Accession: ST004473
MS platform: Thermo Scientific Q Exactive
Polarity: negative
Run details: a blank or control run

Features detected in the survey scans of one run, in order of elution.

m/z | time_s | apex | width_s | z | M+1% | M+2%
383.280 | 159 | 7.1e5 | 5 | - | - | -
533.297 | 159 | 6.1e5 | 3 | - | - | -
145.014 | 159 | 6.1e5 | 2 | - | - | -
402.186 | 159 | 5.1e5 | 2 | - | - | -
505.265 | 159 | 4.8e5 | 2 | - | - | -
389.147 | 160 | 1.1e6 | 5 | - | - | -
125.097 | 160 | 1.0e6 | 9 | - | - | -
217.108 | 160 | 9.7e5 | 6 | - | - | -
378.141 | 160 | 8.5e5 | 4 | - | - | -
95.050 | 160 | 8.4e5 | 7 | - | - | -
317.197 | 160 | 8.2e5 | 9 | - | - | -
256.091 | 160 | 6.6e5 | 6 | - | - | -
390.140 | 160 | 6.6e5 | 3 | - | - | -
433.245 | 160 | 6.4e5 | 5 | - | - | -
391.199 | 160 | 6.3e5 | 5 | - | - | -
167.108 | 160 | 5.0e5 | 2 | - | - | -
259.155 | 160 | 1.1e6 | 11 | - | - | -
141.056 | 160 | 1.1e6 | 7 | - | - | -
151.040 | 160 | 1.0e6 | 5 | - | - | -
149.061 | 160 | 9.8e5 | 12 | - | - | -
417.251 | 160 | 9.3e5 | 2 | - | - | -
111.082 | 160 | 8.4e5 | 6 | - | - | -
333.192 | 160 | 7.6e5 | 5 | - | - | -
135.082 | 160 | 7.1e5 | 6 | - | - | -
223.098 | 160 | 6.8e5 | 8 | - | - | -
143.035 | 160 | 6.7e5 | 4 | - | - | -
287.223 | 160 | 6.7e5 | 5 | - | - | -
121.066 | 160 | 6.6e5 | 5 | - | - | -
240.096 | 160 | 1.1e6 | 6 | - | - | -
123.082 | 160 | 8.8e5 | 4 | - | - | -
145.051 | 160 | 8.4e5 | 7 | - | - | -
87.045 | 160 | 6.5e5 | 4 | - | - | -
109.029 | 160 | 5.8e5 | 4 | - | - | -
141.092 | 161 | 1.1e6 | 5 | - | - | -
241.039 | 161 | 8.2e5 | 2 | - | - | -
274.138 | 161 | 5.6e5 | 3 | - | - | -
71.014 | 161 | 4.8e5 | 4 | - | - | -
299.027 | 161 | 1.0e6 | 2 | - | - | -
319.177 | 161 | 5.4e5 | 5 | - | - | -
432.196 | 161 | 5.3e5 | 2 | - | - | -
247.119 | 161 | 1.1e6 | 3 | - | - | -
273.054 | 161 | 1.1e6 | 4 | - | - | -
421.165 | 161 | 1.0e6 | 3 | - | - | -
139.040 | 161 | 9.5e5 | 7 | - | - | -
113.024 | 161 | 9.0e5 | 7 | - | - | -
405.132 | 161 | 8.8e5 | 2 | - | - | -
451.174 | 161 | 8.1e5 | 2 | - | - | -
465.190 | 161 | 7.6e5 | 2 | - | - | -
377.101 | 161 | 6.6e5 | 2 | - | - | -
187.134 | 161 | 6.4e5 | 5 | - | - | -
309.075 | 161 | 6.3e5 | 2 | - | - | -
351.086 | 161 | 5.9e5 | 2 | - | - | -
375.121 | 161 | 5.5e5 | 2 | - | - | -
327.041 | 161 | 5.4e5 | 2 | - | - | -
391.117 | 161 | 5.2e5 | 2 | - | - | -
369.265 | 161 | 5.1e5 | 6 | - | - | -
333.075 | 161 | 5.1e5 | 2 | - | - | -
333.111 | 162 | 1.1e6 | 2 | - | - | -
423.179 | 162 | 1.1e6 | 3 | - | - | -
379.153 | 162 | 1.1e6 | 2 | - | - | -
305.116 | 162 | 1.1e6 | 2 | - | - | -
451.210 | 162 | 1.0e6 | 2 | - | - | -
395.148 | 162 | 1.0e6 | 2 | - | - | -
265.085 | 162 | 1.0e6 | 2 | - | - | -
467.206 | 162 | 9.7e5 | 2 | - | - | -
347.126 | 162 | 9.6e5 | 2 | - | - | -
319.096 | 162 | 9.6e5 | 2 | - | - | -
155.108 | 162 | 9.5e5 | 5 | - | - | -
325.106 | 162 | 9.3e5 | 2 | - | - | -
381.132 | 162 | 8.9e5 | 3 | - | - | -
351.158 | 162 | 8.7e5 | 2 | - | - | -
395.184 | 162 | 8.6e5 | 2 | - | - | -
363.157 | 162 | 8.1e5 | 2 | - | - | -
335.091 | 162 | 8.0e5 | 3 | - | - | -
321.075 | 162 | 7.9e5 | 2 | - | - | -
449.195 | 162 | 7.7e5 | 2 | - | - | -
307.140 | 162 | 7.5e5 | 2 | - | - | -
425.159 | 162 | 7.5e5 | 3 | - | - | -
303.101 | 162 | 6.8e5 | 1 | - | - | -
395.165 | 162 | 6.5e5 | 1 | - | - | -
291.065 | 162 | 6.5e5 | 3 | - | - | -
281.116 | 162 | 6.3e5 | 3 | - | - | -
479.205 | 162 | 6.3e5 | 2 | - | - | -
405.168 | 162 | 6.2e5 | 2 | - | - | -
253.066 | 162 | 6.0e5 | 1 | - | - | -
337.123 | 162 | 6.0e5 | 1 | - | - | -
277.049 | 162 | 5.3e5 | 2 | - | - | -
369.132 | 162 | 5.1e5 | 2 | - | - | -
249.054 | 162 | 5.1e5 | 2 | - | - | -
263.106 | 162 | 5.1e5 | 2 | - | - | -
335.163 | 162 | 4.7e5 | 2 | - | - | -
391.152 | 162 | 8.7e5 | 2 | - | - | -
367.117 | 162 | 8.0e5 | 2 | - | - | -
411.179 | 162 | 6.1e5 | 3 | - | - | -
311.091 | 162 | 4.8e5 | 2 | - | - | -
465.225 | 162 | 4.5e5 | 2 | - | - | -
379.117 | 162 | 9.9e5 | 3 | - | - | -
237.054 | 162 | 7.7e5 | 5 | - | - | -
367.134 | 163 | 6.1e5 | 4 | - | - | -
283.096 | 163 | 4.8e5 | 3 | - | - | -
